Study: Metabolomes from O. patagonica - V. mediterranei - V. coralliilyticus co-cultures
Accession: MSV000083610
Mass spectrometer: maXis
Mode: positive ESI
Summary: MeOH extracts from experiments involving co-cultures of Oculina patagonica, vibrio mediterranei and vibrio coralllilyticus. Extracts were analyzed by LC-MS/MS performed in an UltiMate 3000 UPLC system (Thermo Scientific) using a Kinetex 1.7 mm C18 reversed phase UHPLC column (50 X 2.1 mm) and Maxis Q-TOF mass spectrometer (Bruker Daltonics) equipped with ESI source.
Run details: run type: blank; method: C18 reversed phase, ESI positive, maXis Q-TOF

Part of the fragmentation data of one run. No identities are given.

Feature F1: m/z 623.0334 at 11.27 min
    Ion m/z abundance %
-----------------------
   540.0072         100
   477.9853          67
   216.9237          43
   269.9939          33
   350.9688          33
   219.9171          27
   212.9929          27
   351.9571          26
   475.9803          25
   439.1283          22
   541.0035          22
   620.3745          21
   285.1097          20
   284.2968          19

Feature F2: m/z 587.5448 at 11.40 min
    Ion m/z abundance %
-----------------------
   587.5425         100
   176.0649          22
   216.9233          18
   339.1127          17
   515.2618          16
   287.1902          16
   353.0256          13
   264.1351          13
   315.9617          12
   173.0902          12
   177.0488          12
   158.9650          11
   215.0422          11
   246.9885          11

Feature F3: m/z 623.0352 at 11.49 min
    Ion m/z abundance %
-----------------------
   540.0136         100
   623.0317          80
   350.9889          36
   181.1257          36
   234.1003          33
   238.8576          31
   476.0094          30
   329.9518          29
   212.9153          28
   419.0068          27
   336.9708          27
   417.0439          26
   483.1072          26
   338.9759          25

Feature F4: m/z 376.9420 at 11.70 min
    Ion m/z abundance %
-----------------------
   107.9657         100
   161.0847          61
   173.0719          57
   176.0636          55
   158.9678          53
   176.0305          46
   175.0374          44
   177.0169          40
   313.1756          35
   336.9993          35
   174.0119          35
   115.9675          34
   375.1042          29
   184.8862          17

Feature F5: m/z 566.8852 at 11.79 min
    Ion m/z abundance %
-----------------------
   226.9502         100
   282.2798          27
   344.8810          18
   402.9989          18
   243.0213          15
   448.0035          14
   175.0369          14
   329.9070          14
   328.8748          14
   334.9754          14
   263.0501          14
   161.0176          13
   499.3602          13
   409.9480          13

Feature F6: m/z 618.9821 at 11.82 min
    Ion m/z abundance %
-----------------------
   558.0115         100
   226.9530          82
   553.0723          71
   357.2513          69
   575.2607          61
   483.1651          59
   158.9591          58
   395.1422          58
   373.2420          58
   417.3032          55
   243.9398          54
   276.9401          54
   475.9848          53
   238.9018          52

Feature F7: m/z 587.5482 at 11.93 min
    Ion m/z abundance %
-----------------------
   587.5510         100
   295.1310          20
   197.9750          19
   565.8594          18
   541.1548          16
   406.8895          16
   288.7433          16
   220.9981          16
   172.0315          15
   384.9840          15
   519.2543          15
   132.0026          15
   558.0286          15
   161.0250          15

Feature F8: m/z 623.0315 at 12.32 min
    Ion m/z abundance %
-----------------------
   623.0316         100
   540.0071          81
   477.9917          46
   558.0180          39
   393.9756          29
   455.9897          21
   413.9758          20
   475.9929          14
   415.9731          13
   331.9475          12
   351.9578          11
   289.9389          11
   186.9664           9
   541.0013           9

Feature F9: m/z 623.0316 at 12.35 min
    Ion m/z abundance %
-----------------------
   623.0301         100
   540.0028          77
   477.9883          39
   558.0151          31
   393.9676          26
   475.9910          22
   541.0063          18
   455.9812          15
   415.9708          14
   331.9527           9
   457.9905           8
   351.9658           8
   413.9761           8
   289.9425           8

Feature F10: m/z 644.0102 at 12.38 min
    Ion m/z abundance %
-----------------------
   644.0082         100
   192.8908          20
   467.7701          16
   223.8789          12
   529.1573          11
   450.8481          11
   487.7014          10
   388.7796           9
   153.9340           9
   232.9312           9
   498.1871           9
   465.0943           9
   317.8787           8
   620.0304           8

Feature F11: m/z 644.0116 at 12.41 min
    Ion m/z abundance %
-----------------------
   644.0056         100
   377.7720          19
   232.9231          18
   262.8235          15
   489.2650          15
   275.7936          14
   284.3200          14
   380.8730          14
   452.9366          14
   467.7140          14
   260.8484          13
   445.8047          12
   523.7042          12
   353.8096          12

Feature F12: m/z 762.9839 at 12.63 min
    Ion m/z abundance %
-----------------------
   677.9595         100
   721.9495          84
   739.9638          33
   230.8843          24
   603.0364          23
   602.0240          18
   549.0817          18
   481.7452          17
   575.7948          17
   472.6660          16
   246.8724          16
   518.0170          15
   698.5781          15
   722.9470          15

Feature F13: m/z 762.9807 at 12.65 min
    Ion m/z abundance %
-----------------------
   677.9639         100
   721.9446          63
   695.9740          58
   602.0260          26
   540.0051          22
   739.9570          22
   678.9586          17
   622.0517          14
   722.9540          13
   705.9800          13
   435.9749          13
   622.0252          12
   608.2020          11
   584.6239          11

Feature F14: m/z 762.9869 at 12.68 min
    Ion m/z abundance %
-----------------------
   677.9645         100
   602.0168          41
   695.9908          30
   116.0699          28
   678.9816          28
   721.9414          24
   695.9639          22
   248.8959          20
   721.8945          18
   705.9851          16
   662.3364          16
   622.0305          15
   520.6130          15
   641.7767          14

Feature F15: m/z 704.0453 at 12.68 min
    Ion m/z abundance %
-----------------------
   644.0118         100
   622.0322          16
   248.9109          15
   509.7535          15
   336.8592          15
   515.8212          14
   340.8772          13
   212.9977          12
   334.8527          12
   520.0031          11
   686.5524          11
   475.1196          11
   450.8412          11
   246.8566          11

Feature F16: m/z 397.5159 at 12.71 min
    Ion m/z abundance %
-----------------------
   115.9589         100
   316.9792          25
   298.9659          22
   131.9763          18
   265.9645          17
   185.9507          15
   277.9648          14
   256.9636          13
   307.9760          12
   325.9899          12
   133.9699          12
   308.9780          11
   251.9153          11
   252.8469          11

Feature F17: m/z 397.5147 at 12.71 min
    Ion m/z abundance %
-----------------------
   115.9597         100
   295.9772          45
   133.9694          38
   113.9630          23
   131.9741          22
   116.9732          21
   328.9813          18
   298.9764          17
   358.0043          17
   317.9802          17
   307.9736          15
   296.9495          13
   331.9547          13
   395.9672          12

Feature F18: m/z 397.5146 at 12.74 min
    Ion m/z abundance %
-----------------------
   115.9581         100
   298.9717          34
   133.9692          32
   337.9869          21
   395.9637          18
   373.9565          16
   151.9792          16
   391.9758          14
   317.9718          14
   177.9719          13
   307.9799          13
   285.8730          12
   316.9839          12
   271.9071          12

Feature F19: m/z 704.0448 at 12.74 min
    Ion m/z abundance %
-----------------------
   644.0070         100
   645.0177          26
   477.7100          12
   438.5265          10
   602.0352          10
   573.6420           9
   318.8047           9
   334.9411           9
   527.2036           9
   566.6390           8
   250.9348           8
   266.9115           7
   286.8617           7
   245.9584           7

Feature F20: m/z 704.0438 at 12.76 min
    Ion m/z abundance %
-----------------------
   644.0159         100
   622.0549          17
   645.0228          15
   393.9742          15
   602.0325          12
   695.9424          10
   644.9651           9
   595.7234           9
   404.7663           8
   429.7499           8
   218.0019           8
   135.9699           7
   483.1182           7
   557.0095           7

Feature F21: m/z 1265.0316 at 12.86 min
    Ion m/z abundance %
-----------------------
   644.0088         100
   622.0256          15
   644.9836          12
   645.0399           8
   818.6753           8
   482.7877           7
   539.7180           7
   801.1396           6
   568.7001           6
   769.7287           6
   558.6486           6
   871.7762           5
   550.9860           5
   645.9957           5

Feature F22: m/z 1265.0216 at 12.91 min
    Ion m/z abundance %
-----------------------
   644.0174         100
   623.0402          15
   645.0133          13
   585.7128          13
   646.0043          11
   643.9554          10
   622.0306          10
   729.9672          10
   833.1923           9
   646.0435           9
  1045.8464           9
   944.3660           8
   722.9360           8
   863.9114           8

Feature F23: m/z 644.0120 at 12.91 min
    Ion m/z abundance %
-----------------------
   622.0247         100
   602.0171          93
   528.2577          62
   207.9848          57
   101.9875          51
   550.8005          50
   549.9664          46
   213.9614          43
   224.9418          40
   597.0463          39
   215.9164          36
   583.0073          36
   307.1599          34
   485.6732          30

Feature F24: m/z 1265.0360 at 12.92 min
    Ion m/z abundance %
-----------------------
   644.0124         100
   622.0453          26
   645.0148          19
   448.1544          12
  1153.3076          10
   582.8319           9
   916.2267           8
   624.0773           8
   645.6032           8
  1188.5193           7
  1246.2389           7
   612.9378           7
   644.9269           7
   623.0375           7

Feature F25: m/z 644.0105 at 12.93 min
    Ion m/z abundance %
-----------------------
   644.0110         100
   540.0094          14
   202.8809          11
   622.9863          10
   505.6931           9
   602.0150           9
   641.5006           8
   232.9270           8
   496.6028           8
   423.3642           8
   622.0658           7
   366.8239           7
   462.7282           6
   582.0177           6

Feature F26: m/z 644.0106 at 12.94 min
    Ion m/z abundance %
-----------------------
   644.0167         100
   198.1283          21
   302.8221          20
   125.9937          20
   480.7001          20
   622.0275          19
   373.9491          19
   602.0322          18
   281.7017          18
   604.0082          16
   380.8511          16
   416.8337          15
   549.8574          14
   540.0021          13

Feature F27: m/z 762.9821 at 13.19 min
    Ion m/z abundance %
-----------------------
   677.9551         100
   695.9706          81
   602.0319          35
   721.9642          26
   673.9587          20
   398.9565          19
   739.9419          18
   637.9783          18
   678.9617          18
   502.0216          17
   722.9636          17
   720.9544          16
   384.9936          16
   507.9992          16

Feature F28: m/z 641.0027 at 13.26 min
    Ion m/z abundance %
-----------------------
   602.0189         100
   641.0121          42
   380.7761          32
   455.2794          26
   395.8083          23
   319.8411          23
   603.0448          21
   392.2140          21
   592.8730          21
   470.7313          20
   582.0131          20
   478.0036          18
   529.8663          18
   554.7623          18

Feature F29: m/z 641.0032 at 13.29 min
    Ion m/z abundance %
-----------------------
   602.0187         100
   582.0295          67
   641.0063          59
   402.7693          55
   561.2375          51
   311.9431          43
   560.1356          40
   339.0375          39
   371.9626          39
   520.0120          37
   593.0892          36
   444.8762          34
   604.0346          31
   599.8276          24

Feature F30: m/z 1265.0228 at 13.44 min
    Ion m/z abundance %
-----------------------
   644.0095         100
   505.1242          13
   645.0361          12
   584.7324           9
   590.8846           9
   737.2589           8
   912.6463           8
  1086.3933           8
   567.6637           6
   519.7070           6
  1075.4574           5
   646.0360           5
  1207.6119           5
   915.6068           5

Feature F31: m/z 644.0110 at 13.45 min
    Ion m/z abundance %
-----------------------
   644.0061         100
   582.0179          23
   602.0137          19
   603.0337          14
   431.6694          14
   494.0077          11
   350.8466          11
   409.0016          11
   630.9835          11
   562.0089          10
   502.6567           9
   276.8197           6
   400.7119           6
   517.9788           6

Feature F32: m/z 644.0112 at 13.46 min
    Ion m/z abundance %
-----------------------
   644.0142         100
   332.9977          16
   397.7300          14
   602.0565          14
   486.8226          12
   587.7828          12
   619.9551          12
   460.8255          11
   601.9496          11
   324.9063          11
   412.8441          11
   603.0269          10
   422.0051          10
   539.7985           9

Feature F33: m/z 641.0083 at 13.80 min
    Ion m/z abundance %
-----------------------
   602.0228         100
   563.0084          21
   542.0366          21
   238.9090          17
   601.8719          17
   227.9855          17
   366.8698          17
   496.7038          15
   309.1500          14
   441.7139          14
   520.0026          14
   583.0204          13
   599.9617          12
   638.0018          11

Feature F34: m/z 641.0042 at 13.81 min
    Ion m/z abundance %
-----------------------
   602.0228         100
   438.7885          29
   230.8851          27
   641.0022          27
   600.1702          24
   309.9538          23
   440.7935          23
   601.9478          23
   242.8634          21
   325.9611          21
   617.9631          19
   406.8942          19
   582.0103          17
   480.3210          16

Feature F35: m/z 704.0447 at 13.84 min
    Ion m/z abundance %
-----------------------
   644.0162         100
   602.0294          25
   645.0121          16
   525.6754          10
   641.0211          10
   562.0156           8
   453.9356           8
   352.8376           7
   637.9694           6
   301.0704           6
   646.0233           6
   685.9558           6
   294.9497           6
   622.0153           5

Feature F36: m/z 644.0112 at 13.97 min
    Ion m/z abundance %
-----------------------
   644.0165         100
   602.0212          32
   518.2274          15
   247.8987          12
   487.8301          11
   539.9935          10
   290.9841          10
   331.9560          10
   538.9598           9
   351.9910           9
   619.9603           8
   639.9643           8
   453.7958           8
   568.0465           8

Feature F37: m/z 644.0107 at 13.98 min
    Ion m/z abundance %
-----------------------
   644.0114         100
   602.0444          25
   639.9683          22
   540.0065          17
   602.0280          17
   530.6642          17
   389.8571          16
   436.9937          16
   477.9966          15
   582.0183          13
   286.8477          13
   188.0042          12
   344.7889          12
   400.8765          12

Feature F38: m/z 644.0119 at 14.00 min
    Ion m/z abundance %
-----------------------
   644.0169         100
   602.0150          29
   215.9048          15
   310.7979          12
   309.9466          11
   167.9370          10
   472.8491           9
   512.9310           9
   282.9129           9
   382.7447           8
   423.9702           8
   443.1147           8
   617.9731           8
   637.9914           8
